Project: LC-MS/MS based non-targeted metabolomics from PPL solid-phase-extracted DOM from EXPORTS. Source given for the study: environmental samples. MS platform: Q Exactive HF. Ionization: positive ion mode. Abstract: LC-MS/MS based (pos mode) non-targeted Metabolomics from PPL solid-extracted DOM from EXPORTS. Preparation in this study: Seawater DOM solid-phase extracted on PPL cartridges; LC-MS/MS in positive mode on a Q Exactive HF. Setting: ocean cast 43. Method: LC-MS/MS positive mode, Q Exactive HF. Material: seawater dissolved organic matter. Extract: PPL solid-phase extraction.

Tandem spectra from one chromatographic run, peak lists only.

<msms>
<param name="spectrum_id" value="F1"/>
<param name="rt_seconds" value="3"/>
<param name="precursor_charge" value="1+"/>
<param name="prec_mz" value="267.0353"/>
<mz_array>73.047 91.058 114.073 211.027 225.043 227.022 229.001 247.013 248.987 251.005 252.983 265.020 267.035</mz_array>
<intensity_array>100 87 5 6 5 11 32 6 4 7 25 20 22</intensity_array>
</msms>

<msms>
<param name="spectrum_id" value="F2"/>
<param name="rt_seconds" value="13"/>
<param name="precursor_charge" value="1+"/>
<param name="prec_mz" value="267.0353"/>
<mz_array>73.047 91.058 114.073 211.027 225.042 227.022 229.001 247.012 248.988 250.970 251.005 252.983 265.019 267.035</mz_array>
<intensity_array>100 94 4 6 6 11 36 5 4 3 8 26 22 23</intensity_array>
</msms>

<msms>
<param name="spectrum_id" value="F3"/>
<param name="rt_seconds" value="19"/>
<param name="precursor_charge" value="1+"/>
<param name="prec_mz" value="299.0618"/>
<mz_array>94.101 176.986 205.760 281.053 283.031 299.061</mz_array>
<intensity_array>6 5 6 6 23 100</intensity_array>
</msms>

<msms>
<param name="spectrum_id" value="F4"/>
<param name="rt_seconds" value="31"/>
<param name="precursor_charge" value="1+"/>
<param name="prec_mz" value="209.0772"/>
<mz_array>140.055 158.066 162.994 168.050 176.077 186.061 204.072 209.077</mz_array>
<intensity_array>7 50 10 7 29 100 21 7</intensity_array>
</msms>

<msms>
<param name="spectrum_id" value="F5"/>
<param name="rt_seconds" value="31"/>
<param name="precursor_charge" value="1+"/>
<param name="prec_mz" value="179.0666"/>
<mz_array>115.024 133.035 138.040 151.045 156.051 174.025 174.061 179.065</mz_array>
<intensity_array>10 78 5 38 100 15 41 13</intensity_array>
</msms>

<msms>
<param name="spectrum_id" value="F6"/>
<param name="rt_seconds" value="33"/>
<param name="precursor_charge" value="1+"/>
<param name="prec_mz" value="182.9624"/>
<mz_array>98.978 116.988 126.973 134.999 144.983 153.009 160.082 162.994 172.978</mz_array>
<intensity_array>10 23 5 56 16 30 5 100 11</intensity_array>
</msms>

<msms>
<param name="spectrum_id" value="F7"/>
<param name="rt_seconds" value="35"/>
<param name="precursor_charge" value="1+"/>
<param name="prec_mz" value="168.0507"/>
<mz_array>100.025 128.020 140.056 145.035 146.030 158.066 162.994</mz_array>
<intensity_array>3 12 10 4 4 100 4</intensity_array>
</msms>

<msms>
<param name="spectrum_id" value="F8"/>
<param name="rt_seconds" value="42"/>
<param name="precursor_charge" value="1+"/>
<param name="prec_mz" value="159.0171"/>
<mz_array>58.954 99.980 117.991 136.001 141.006 154.011 159.017</mz_array>
<intensity_array>13 27 95 100 7 5 10</intensity_array>
</msms>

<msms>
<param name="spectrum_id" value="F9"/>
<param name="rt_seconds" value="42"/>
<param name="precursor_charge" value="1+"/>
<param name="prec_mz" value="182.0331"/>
<mz_array>58.954 84.012 99.980 100.025 102.022 117.991 120.033 136.001 141.007 159.017</mz_array>
<intensity_array>13 3 30 4 8 99 3 100 9 17</intensity_array>
</msms>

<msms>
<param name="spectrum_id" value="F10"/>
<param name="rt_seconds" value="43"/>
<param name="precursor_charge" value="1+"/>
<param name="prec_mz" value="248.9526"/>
<mz_array>68.983 80.948 82.946 86.993 96.922 100.024 110.009 128.019 130.017 146.030 148.027 184.910 202.920 211.953 220.931 225.936 238.942 243.948</mz_array>
<intensity_array>5 85 8 5 27 6 8 50 25 11 7 6 100 10 57 44 5 24</intensity_array>
</msms>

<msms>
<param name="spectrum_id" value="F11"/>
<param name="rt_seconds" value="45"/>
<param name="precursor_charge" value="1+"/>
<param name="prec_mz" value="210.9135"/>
<mz_array>80.948 82.945 84.960 89.030 92.010 132.072 168.825 174.026 182.958 188.060 210.915</mz_array>
<intensity_array>12 100 9 14 5 25 6 7 11 13 8</intensity_array>
</msms>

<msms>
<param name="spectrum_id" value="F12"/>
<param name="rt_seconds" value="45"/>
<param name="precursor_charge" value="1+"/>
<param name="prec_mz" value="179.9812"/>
<mz_array>80.948 82.014 82.945 100.025 118.035 121.089 123.040 156.965 157.052 162.091 179.981</mz_array>
<intensity_array>6 34 7 100 46 14 6 3 5 3 33</intensity_array>
</msms>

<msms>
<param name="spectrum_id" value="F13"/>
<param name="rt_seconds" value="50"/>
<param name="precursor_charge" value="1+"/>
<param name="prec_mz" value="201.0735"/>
<mz_array>57.034 87.045 95.050 95.061 114.056 114.091 137.071 137.107 139.123 142.054 144.997 155.974 156.102 168.037 169.047 169.098 186.045 201.073</mz_array>
<intensity_array>2 2 2 4 2 5 2 2 2 2 4 2 2 2 2 5 4 100</intensity_array>
</msms>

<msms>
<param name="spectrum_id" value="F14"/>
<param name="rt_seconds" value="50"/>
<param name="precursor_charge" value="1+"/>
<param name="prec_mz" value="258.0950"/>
<mz_array>58.066 60.056 82.066 84.081 98.060 109.076 135.044 198.114 211.953 221.154 226.069 240.079 240.136 240.161 258.093</mz_array>
<intensity_array>18 5 5 6 6 6 5 7 12 13 5 8 5 5 100</intensity_array>
</msms>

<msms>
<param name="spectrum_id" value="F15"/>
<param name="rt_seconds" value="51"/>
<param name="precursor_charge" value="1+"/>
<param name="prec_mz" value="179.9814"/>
<mz_array>82.014 100.025 118.035 123.041 134.096 157.018 162.091 174.975 179.981</mz_array>
<intensity_array>36 100 46 6 4 3 7 4 32</intensity_array>
</msms>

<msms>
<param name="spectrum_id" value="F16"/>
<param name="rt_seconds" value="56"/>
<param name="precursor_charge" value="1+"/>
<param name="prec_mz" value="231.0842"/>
<mz_array>74.060 83.049 84.045 85.029 86.097 108.081 109.938 111.044 138.055 175.044 186.072 186.092 186.127 213.123 214.087 214.122 231.084</mz_array>
<intensity_array>4 5 4 4 4 4 4 4 5 6 4 4 6 5 4 5 100</intensity_array>
</msms>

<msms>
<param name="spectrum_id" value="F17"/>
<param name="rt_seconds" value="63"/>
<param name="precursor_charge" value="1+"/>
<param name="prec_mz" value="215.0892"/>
<mz_array>74.097 83.086 84.045 86.060 90.948 94.089 109.065 111.043 114.055 140.036 155.082 156.066 159.080 170.081 173.092 215.089</mz_array>
<intensity_array>10 6 4 4 4 3 4 3 5 4 8 7 4 6 10 100</intensity_array>
</msms>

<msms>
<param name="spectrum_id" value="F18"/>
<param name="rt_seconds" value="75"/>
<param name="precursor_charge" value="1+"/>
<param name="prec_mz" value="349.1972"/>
<mz_array>57.071 74.097 122.163 138.055 163.075 187.077 216.780 275.100 303.093 303.133 305.110 331.088 331.128</mz_array>
<intensity_array>10 100 4 11 5 5 4 4 8 5 4 7 11</intensity_array>
</msms>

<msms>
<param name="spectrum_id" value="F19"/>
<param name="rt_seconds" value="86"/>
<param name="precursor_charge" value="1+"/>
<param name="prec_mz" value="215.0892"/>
<mz_array>66.996 74.097 83.086 95.050 109.065 111.044 118.943 131.086 133.961 159.080 169.065 169.101 170.096 187.076 215.089</mz_array>
<intensity_array>4 11 4 8 5 7 6 6 5 8 6 6 8 6 100</intensity_array>
</msms>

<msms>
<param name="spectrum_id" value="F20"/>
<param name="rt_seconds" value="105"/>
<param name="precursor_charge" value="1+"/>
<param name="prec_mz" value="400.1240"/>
<mz_array>57.071 62.049 74.097 95.059 217.777 218.085 231.104 290.106 300.815 303.352 318.100 382.112</mz_array>
<intensity_array>8 6 100 5 7 30 6 8 8 7 12 8</intensity_array>
</msms>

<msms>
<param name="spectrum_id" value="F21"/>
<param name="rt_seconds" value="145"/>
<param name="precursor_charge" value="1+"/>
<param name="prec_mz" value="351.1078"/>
<mz_array>74.097 159.080 171.117 173.096 185.096 189.092 201.091 203.106 213.091 217.086 241.087 245.082 259.097 287.093 305.105 333.100 333.150 351.111</mz_array>
<intensity_array>49 33 35 34 37 30 31 31 35 31 39 39 44 46 44 60 57 100</intensity_array>
</msms>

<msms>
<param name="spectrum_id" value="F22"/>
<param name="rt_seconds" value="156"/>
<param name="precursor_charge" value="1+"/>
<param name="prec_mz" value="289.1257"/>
<mz_array>143.085 145.101 157.101 159.081 169.100 171.080 173.095 187.075 197.096 199.111 201.090 215.070 215.106 218.221 229.086 243.065 243.102 271.100</mz_array>
<intensity_array>59 59 50 46 47 59 49 44 45 45 71 48 64 100 59 43 73 53</intensity_array>
</msms>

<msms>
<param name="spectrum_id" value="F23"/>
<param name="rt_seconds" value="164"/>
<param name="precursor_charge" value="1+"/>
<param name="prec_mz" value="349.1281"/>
<mz_array>74.097 143.085 157.101 159.081 173.096 187.075 197.096 201.091 215.107 229.086 231.101 243.103 257.082 257.117 285.115 303.128 305.149 331.126</mz_array>
<intensity_array>88 38 52 42 45 46 47 65 55 40 40 48 39 63 74 92 37 100</intensity_array>
</msms>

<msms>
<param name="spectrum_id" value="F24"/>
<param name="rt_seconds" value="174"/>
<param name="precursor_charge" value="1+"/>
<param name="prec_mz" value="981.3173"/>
<mz_array>268.079 373.109 431.115 449.125 472.143 513.168 616.183 676.206 694.213 921.296 981.319</mz_array>
<intensity_array>9 6 13 5 5 5 3 39 5 100 13</intensity_array>
</msms>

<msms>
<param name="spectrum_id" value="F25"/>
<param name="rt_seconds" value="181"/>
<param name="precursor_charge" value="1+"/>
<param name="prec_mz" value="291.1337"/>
<mz_array>145.101 157.101 159.080 171.080 173.096 175.075 185.096 199.111 203.106 217.084 217.123 217.796 228.101 245.127 246.112 273.121 274.107 291.132</mz_array>
<intensity_array>13 14 13 14 13 13 12 13 14 12 13 18 13 28 18 24 20 100</intensity_array>
</msms>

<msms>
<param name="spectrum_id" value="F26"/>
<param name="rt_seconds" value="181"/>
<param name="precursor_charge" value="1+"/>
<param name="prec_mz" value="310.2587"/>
<mz_array>57.071 59.050 74.097 124.076 159.080 178.123 206.118 218.118 224.128 246.078 246.112 250.107 264.092 264.124 274.110 292.119</mz_array>
<intensity_array>8 8 100 3 3 3 3 4 3 4 6 4 3 6 3 11</intensity_array>
</msms>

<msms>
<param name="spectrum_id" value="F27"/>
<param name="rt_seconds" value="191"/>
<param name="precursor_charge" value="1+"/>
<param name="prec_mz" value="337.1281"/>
<mz_array>119.086 143.085 145.101 159.080 159.117 173.096 185.097 189.090 199.111 201.091 203.106 213.091 227.106 231.099 245.118 273.113 291.130 319.125</mz_array>
<intensity_array>40 40 48 43 44 46 60 60 53 49 62 41 45 54 61 84 100 92</intensity_array>
</msms>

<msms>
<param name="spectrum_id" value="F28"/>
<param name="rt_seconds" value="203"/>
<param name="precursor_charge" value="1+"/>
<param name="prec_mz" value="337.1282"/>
<mz_array>74.097 145.101 157.102 159.080 173.096 185.097 189.091 199.112 203.105 213.091 227.106 231.102 245.117 255.101 273.113 291.126 319.118 337.133</mz_array>
<intensity_array>34 42 42 43 36 42 34 38 40 43 40 55 51 34 56 43 71 100</intensity_array>
</msms>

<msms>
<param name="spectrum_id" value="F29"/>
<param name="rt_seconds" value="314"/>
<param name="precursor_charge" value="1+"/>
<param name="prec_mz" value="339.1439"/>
<mz_array>74.097 84.081 123.081 133.102 145.101 159.117 171.117 173.097 175.076 187.112 191.107 211.112 215.106 229.122 247.132 257.118 275.128 293.139</mz_array>
<intensity_array>62 100 43 57 51 45 39 44 39 79 41 38 47 54 40 45 47 40</intensity_array>
</msms>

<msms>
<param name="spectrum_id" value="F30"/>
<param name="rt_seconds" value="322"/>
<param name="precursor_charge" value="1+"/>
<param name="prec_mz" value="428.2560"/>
<mz_array>57.071 74.097 81.070 93.070 96.081 98.097 107.086 208.170 218.861 234.149 236.201 252.159 288.135 348.290 374.269 392.279 428.255</mz_array>
<intensity_array>8 59 2 2 3 2 2 4 3 4 4 17 4 5 4 23 100</intensity_array>
</msms>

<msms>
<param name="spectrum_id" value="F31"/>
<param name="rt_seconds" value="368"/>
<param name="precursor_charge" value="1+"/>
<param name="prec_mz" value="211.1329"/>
<mz_array>71.050 95.085 107.085 109.065 111.044 113.060 123.081 123.116 125.096 127.075 141.091 151.112 153.091 165.127 169.101 169.122 193.121 211.132</mz_array>
<intensity_array>16 7 5 4 22 4 100 4 19 4 6 14 85 12 5 4 8 94</intensity_array>
</msms>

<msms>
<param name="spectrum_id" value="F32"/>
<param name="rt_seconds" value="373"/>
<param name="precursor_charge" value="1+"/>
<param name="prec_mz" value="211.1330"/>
<mz_array>69.070 71.050 95.086 107.086 111.044 113.060 123.081 123.117 125.097 147.117 151.112 153.091 155.086 165.127 169.101 183.118 193.123 211.131</mz_array>
<intensity_array>8 18 13 10 22 9 100 12 20 11 41 80 9 15 8 9 14 89</intensity_array>
</msms>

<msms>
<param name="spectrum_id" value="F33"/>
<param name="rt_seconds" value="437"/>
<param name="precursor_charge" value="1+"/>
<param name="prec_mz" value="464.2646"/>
<mz_array>57.071 74.097 218.114 303.329</mz_array>
<intensity_array>10 100 10 3</intensity_array>
</msms>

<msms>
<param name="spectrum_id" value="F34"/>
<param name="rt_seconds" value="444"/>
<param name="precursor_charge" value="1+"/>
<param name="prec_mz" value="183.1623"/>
<mz_array>56.943 57.071 72.938 74.097 90.948 113.964 118.968 123.081 131.974 141.958 155.085 155.975 159.969 168.093</mz_array>
<intensity_array>3 8 9 100 4 28 5 3 11 4 7 4 7 5</intensity_array>
</msms>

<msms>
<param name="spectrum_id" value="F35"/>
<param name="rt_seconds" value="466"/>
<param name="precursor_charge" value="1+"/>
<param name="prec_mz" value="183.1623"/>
<mz_array>56.943 57.071 72.938 74.097 81.071 90.948 95.086 113.964 118.967 123.117 131.974 141.959 155.086 155.975 159.969 168.093</mz_array>
<intensity_array>4 8 12 100 4 3 5 25 5 4 11 4 4 5 6 3</intensity_array>
</msms>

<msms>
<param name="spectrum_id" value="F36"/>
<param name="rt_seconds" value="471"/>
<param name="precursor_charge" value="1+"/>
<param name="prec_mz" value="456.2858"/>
<mz_array>57.071 74.097 181.065 238.123 266.117</mz_array>
<intensity_array>4 44 100 27 30</intensity_array>
</msms>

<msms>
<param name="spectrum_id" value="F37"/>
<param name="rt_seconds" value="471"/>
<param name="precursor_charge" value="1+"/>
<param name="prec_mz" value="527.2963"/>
<mz_array>74.097 197.092 211.108 218.219 241.082 254.090 255.097 256.104 269.112 271.129 282.086 300.095 315.076 315.118 333.129 527.297</mz_array>
<intensity_array>19 9 9 9 8 6 29 8 11 4 5 11 3 100 11 88</intensity_array>
</msms>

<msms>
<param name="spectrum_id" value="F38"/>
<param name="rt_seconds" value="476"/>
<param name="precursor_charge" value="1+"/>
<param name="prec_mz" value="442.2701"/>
<mz_array>57.071 74.097 181.065 219.829 267.102</mz_array>
<intensity_array>9 100 40 6 16</intensity_array>
</msms>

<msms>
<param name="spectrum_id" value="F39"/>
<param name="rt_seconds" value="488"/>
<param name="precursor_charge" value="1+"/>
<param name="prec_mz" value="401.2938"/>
<mz_array>74.097 75.100 93.070 145.101 147.186 183.163 221.095</mz_array>
<intensity_array>100 3 3 3 4 11 3</intensity_array>
</msms>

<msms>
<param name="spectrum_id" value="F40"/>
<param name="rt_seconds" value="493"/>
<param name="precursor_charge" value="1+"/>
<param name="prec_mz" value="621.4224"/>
<mz_array>56.046 57.071 59.011 69.034 74.097 183.162 185.159 224.232 294.123 305.016 621.417</mz_array>
<intensity_array>4 5 4 10 100 22 6 5 3 4 32</intensity_array>
</msms>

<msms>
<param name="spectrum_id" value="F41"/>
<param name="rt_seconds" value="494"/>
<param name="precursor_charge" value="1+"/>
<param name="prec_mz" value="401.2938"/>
<mz_array>57.070 74.097 95.086 107.049 107.086 121.102 129.055 135.116 173.132 183.162 303.323 355.189</mz_array>
<intensity_array>4 100 3 3 3 3 3 3 4 12 5 3</intensity_array>
</msms>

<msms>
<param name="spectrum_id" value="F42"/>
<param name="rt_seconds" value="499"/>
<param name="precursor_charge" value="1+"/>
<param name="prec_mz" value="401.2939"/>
<mz_array>74.097 147.185 183.162 216.782 216.808 303.314</mz_array>
<intensity_array>100 5 10 12 5 3</intensity_array>
</msms>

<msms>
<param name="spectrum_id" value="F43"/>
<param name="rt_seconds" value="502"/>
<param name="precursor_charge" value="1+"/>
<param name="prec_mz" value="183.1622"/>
<mz_array>56.943 57.071 72.938 74.097 113.964 118.967 131.974 141.958 155.974 159.969</mz_array>
<intensity_array>3 10 6 100 22 3 8 3 3 5</intensity_array>
</msms>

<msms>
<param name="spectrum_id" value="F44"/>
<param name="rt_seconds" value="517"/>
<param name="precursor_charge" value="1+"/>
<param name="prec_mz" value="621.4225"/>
<mz_array>74.097 183.162 373.455</mz_array>
<intensity_array>100 29 6</intensity_array>
</msms>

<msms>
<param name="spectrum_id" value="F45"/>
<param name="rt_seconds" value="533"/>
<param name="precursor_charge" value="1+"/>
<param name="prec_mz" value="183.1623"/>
<mz_array>56.943 57.071 72.938 74.097 90.948 95.086 113.964 118.968 131.974 141.960 155.975 159.969</mz_array>
<intensity_array>3 10 8 100 4 5 23 4 10 3 5 5</intensity_array>
</msms>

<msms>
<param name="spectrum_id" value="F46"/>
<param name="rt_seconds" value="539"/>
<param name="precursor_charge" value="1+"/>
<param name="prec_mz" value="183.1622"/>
<mz_array>56.943 57.071 72.938 74.097 113.964 118.968 131.974 155.975 159.969</mz_array>
<intensity_array>3 10 7 100 18 3 9 4 6</intensity_array>
</msms>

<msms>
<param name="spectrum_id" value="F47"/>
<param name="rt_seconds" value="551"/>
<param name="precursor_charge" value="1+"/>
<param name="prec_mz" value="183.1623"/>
<mz_array>56.943 57.071 72.938 74.097 95.086 105.034 113.964 118.967 123.081 131.975 155.974 159.969</mz_array>
<intensity_array>3 8 10 100 4 21 23 4 3 11 5 5</intensity_array>
</msms>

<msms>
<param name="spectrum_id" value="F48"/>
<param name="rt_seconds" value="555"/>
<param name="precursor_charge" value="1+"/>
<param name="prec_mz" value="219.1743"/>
<mz_array>107.086 119.086 121.101 131.086 133.101 135.117 145.101 159.081 159.117 163.075 173.096 173.132 175.147 201.091 201.127 201.164 203.143 219.173</mz_array>
<intensity_array>6 11 8 5 4 4 10 4 12 8 5 13 4 5 9 7 22 100</intensity_array>
</msms>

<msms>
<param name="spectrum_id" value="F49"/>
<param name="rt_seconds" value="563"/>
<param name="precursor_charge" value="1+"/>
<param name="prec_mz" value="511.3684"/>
<mz_array>74.097 203.142 213.138 219.174 293.201 303.331 431.307 511.370</mz_array>
<intensity_array>15 6 47 100 28 6 21 32</intensity_array>
</msms>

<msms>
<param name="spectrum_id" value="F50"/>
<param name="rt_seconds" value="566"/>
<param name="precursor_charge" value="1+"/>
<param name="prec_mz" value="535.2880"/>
<mz_array>62.928 74.097 75.100 119.085 170.982 217.191 273.891 293.706 303.331 426.682 453.328 535.288</mz_array>
<intensity_array>5 51 6 5 5 30 5 4 7 5 4 100</intensity_array>
</msms>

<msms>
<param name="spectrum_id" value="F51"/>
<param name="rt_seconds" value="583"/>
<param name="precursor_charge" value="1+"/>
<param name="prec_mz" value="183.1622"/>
<mz_array>57.071 72.938 74.097 95.086 105.034 113.964 118.968 131.974 141.959 155.086 155.975 168.093</mz_array>
<intensity_array>11 7 100 3 6 19 8 6 3 4 5 4</intensity_array>
</msms>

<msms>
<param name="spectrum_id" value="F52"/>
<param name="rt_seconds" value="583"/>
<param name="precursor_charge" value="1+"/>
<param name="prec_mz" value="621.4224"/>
<mz_array>74.097 74.895 75.101 82.104 94.084 147.185 183.163 185.159 220.008 220.029 385.827 406.251 414.431 597.798 621.415</mz_array>
<intensity_array>100 5 7 5 6 8 54 15 13 6 6 6 6 6 8</intensity_array>
</msms>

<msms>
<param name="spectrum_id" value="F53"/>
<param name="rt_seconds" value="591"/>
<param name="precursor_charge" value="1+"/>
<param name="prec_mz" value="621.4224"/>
<mz_array>73.073 74.097 147.185 160.152 167.188 183.162 185.160 224.218 379.211 453.712 621.426</mz_array>
<intensity_array>5 100 11 4 5 53 9 6 5 5 22</intensity_array>
</msms>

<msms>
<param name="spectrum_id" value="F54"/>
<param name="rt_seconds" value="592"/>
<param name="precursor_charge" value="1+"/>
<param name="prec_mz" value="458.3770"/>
<mz_array>57.071 74.097 112.839 222.180 458.375</mz_array>
<intensity_array>11 100 5 10 13</intensity_array>
</msms>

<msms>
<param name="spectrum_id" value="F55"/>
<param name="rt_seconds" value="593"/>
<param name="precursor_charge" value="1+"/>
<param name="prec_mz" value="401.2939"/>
<mz_array>57.070 74.097 121.101 133.101 183.162</mz_array>
<intensity_array>5 100 3 3 13</intensity_array>
</msms>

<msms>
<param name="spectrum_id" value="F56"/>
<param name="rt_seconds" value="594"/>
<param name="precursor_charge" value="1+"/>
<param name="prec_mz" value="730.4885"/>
<mz_array>57.071 65.889 74.097 74.906 147.185 153.891 155.054 176.037 183.162 185.158 215.151 218.905 303.329 463.541 584.373 718.372</mz_array>
<intensity_array>5 4 100 4 10 5 5 5 58 10 4 4 7 5 5 6</intensity_array>
</msms>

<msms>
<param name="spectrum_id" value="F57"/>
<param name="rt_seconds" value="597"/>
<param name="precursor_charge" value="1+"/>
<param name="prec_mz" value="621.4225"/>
<mz_array>57.071 74.097 110.882 147.186 148.039 183.162 185.159 220.801 270.967 286.897</mz_array>
<intensity_array>5 100 5 5 5 47 11 14 5 5</intensity_array>
</msms>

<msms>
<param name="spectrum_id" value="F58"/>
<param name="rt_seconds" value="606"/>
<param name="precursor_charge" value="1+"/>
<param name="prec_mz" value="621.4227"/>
<mz_array>74.097 147.186 183.162 185.160 224.242 230.170 238.886 599.701 621.422</mz_array>
<intensity_array>100 8 54 14 3 3 3 3 4</intensity_array>
</msms>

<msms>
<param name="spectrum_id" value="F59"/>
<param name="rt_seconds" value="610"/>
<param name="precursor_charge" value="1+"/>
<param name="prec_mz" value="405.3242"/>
<mz_array>50.898 57.071 69.070 74.097 81.070 121.101 143.085 185.160 213.127 219.109 303.329</mz_array>
<intensity_array>3 12 3 100 4 5 4 3 4 11 4</intensity_array>
</msms>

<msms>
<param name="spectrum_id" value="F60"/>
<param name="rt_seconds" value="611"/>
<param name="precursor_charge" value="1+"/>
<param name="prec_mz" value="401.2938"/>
<mz_array>57.070 74.097 147.185 183.163 303.318 383.274 401.290</mz_array>
<intensity_array>3 100 4 11 4 4 10</intensity_array>
</msms>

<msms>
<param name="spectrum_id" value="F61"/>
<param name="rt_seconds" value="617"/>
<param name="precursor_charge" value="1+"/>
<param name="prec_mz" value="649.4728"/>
<mz_array>74.097 210.165 219.175 220.038 220.061 225.139 431.307 649.463</mz_array>
<intensity_array>28 6 100 16 7 12 36 13</intensity_array>
</msms>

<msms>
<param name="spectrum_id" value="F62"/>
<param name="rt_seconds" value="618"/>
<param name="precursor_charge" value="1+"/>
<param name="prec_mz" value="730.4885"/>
<mz_array>74.097 147.185 183.162 185.160</mz_array>
<intensity_array>100 12 64 11</intensity_array>
</msms>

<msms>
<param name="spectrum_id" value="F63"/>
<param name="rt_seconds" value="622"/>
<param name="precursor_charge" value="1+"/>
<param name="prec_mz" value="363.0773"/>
<mz_array>57.071 69.071 149.096 159.116 212.973 221.132 224.233 235.110 236.155 249.127 264.149 348.053 363.077</mz_array>
<intensity_array>5 4 5 4 14 9 6 7 6 10 7 8 100</intensity_array>
</msms>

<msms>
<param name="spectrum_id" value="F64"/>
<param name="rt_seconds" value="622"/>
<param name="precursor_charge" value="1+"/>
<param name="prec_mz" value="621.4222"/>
<mz_array>74.097 147.186 183.162 185.159</mz_array>
<intensity_array>100 10 43 12</intensity_array>
</msms>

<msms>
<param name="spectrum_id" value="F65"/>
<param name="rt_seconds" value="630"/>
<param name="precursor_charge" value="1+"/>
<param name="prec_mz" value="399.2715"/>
<mz_array>57.070 71.086 74.097 81.070 83.049 125.960 219.232 303.320 358.151</mz_array>
<intensity_array>53 27 100 37 26 28 27 49 75</intensity_array>
</msms>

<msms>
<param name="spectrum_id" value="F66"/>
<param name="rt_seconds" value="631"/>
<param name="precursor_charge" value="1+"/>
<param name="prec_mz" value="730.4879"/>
<mz_array>74.097 147.186 183.162 185.159 220.075 292.229</mz_array>
<intensity_array>100 11 51 12 6 4</intensity_array>
</msms>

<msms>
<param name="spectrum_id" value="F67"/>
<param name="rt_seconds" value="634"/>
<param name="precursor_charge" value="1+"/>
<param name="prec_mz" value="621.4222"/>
<mz_array>74.097 147.186 183.162 185.159 303.312</mz_array>
<intensity_array>100 5 31 8 6</intensity_array>
</msms>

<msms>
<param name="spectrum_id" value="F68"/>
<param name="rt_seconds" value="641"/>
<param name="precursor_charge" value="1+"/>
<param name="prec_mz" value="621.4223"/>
<mz_array>74.097 147.185 183.162 185.160 218.818 621.431</mz_array>
<intensity_array>100 8 51 13 6 4</intensity_array>
</msms>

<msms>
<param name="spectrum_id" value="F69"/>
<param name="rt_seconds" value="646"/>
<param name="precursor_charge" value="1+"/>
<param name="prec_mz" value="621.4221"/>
<mz_array>74.097 147.186 183.162 185.159</mz_array>
<intensity_array>100 11 60 14</intensity_array>
</msms>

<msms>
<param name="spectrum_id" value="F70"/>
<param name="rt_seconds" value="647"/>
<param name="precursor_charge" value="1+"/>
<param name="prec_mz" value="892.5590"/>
<mz_array>74.097 147.186 183.162 185.159 256.262 292.227 337.024 401.294 403.288 469.121 525.178 581.245 637.302</mz_array>
<intensity_array>80 17 100 15 3 8 10 19 15 3 7 20 8</intensity_array>
</msms>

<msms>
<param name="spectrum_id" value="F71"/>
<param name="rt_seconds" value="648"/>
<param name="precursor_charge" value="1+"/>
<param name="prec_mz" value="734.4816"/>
<mz_array>74.097 147.185 183.162 184.165 185.159 216.929</mz_array>
<intensity_array>100 12 43 3 46 7</intensity_array>
</msms>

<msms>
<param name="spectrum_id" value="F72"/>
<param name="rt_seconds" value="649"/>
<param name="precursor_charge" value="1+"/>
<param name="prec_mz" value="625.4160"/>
<mz_array>74.097 75.100 147.185 183.162 185.159</mz_array>
<intensity_array>100 5 9 21 32</intensity_array>
</msms>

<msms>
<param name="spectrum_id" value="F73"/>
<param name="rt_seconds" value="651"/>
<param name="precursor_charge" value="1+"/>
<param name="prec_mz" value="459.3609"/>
<mz_array>57.071 74.097 132.055 217.080 459.360</mz_array>
<intensity_array>4 100 12 8 26</intensity_array>
</msms>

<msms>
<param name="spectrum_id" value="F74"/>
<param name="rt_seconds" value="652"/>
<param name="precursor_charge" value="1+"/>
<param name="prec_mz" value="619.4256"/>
<mz_array>74.097 147.186 183.162</mz_array>
<intensity_array>100 10 71</intensity_array>
</msms>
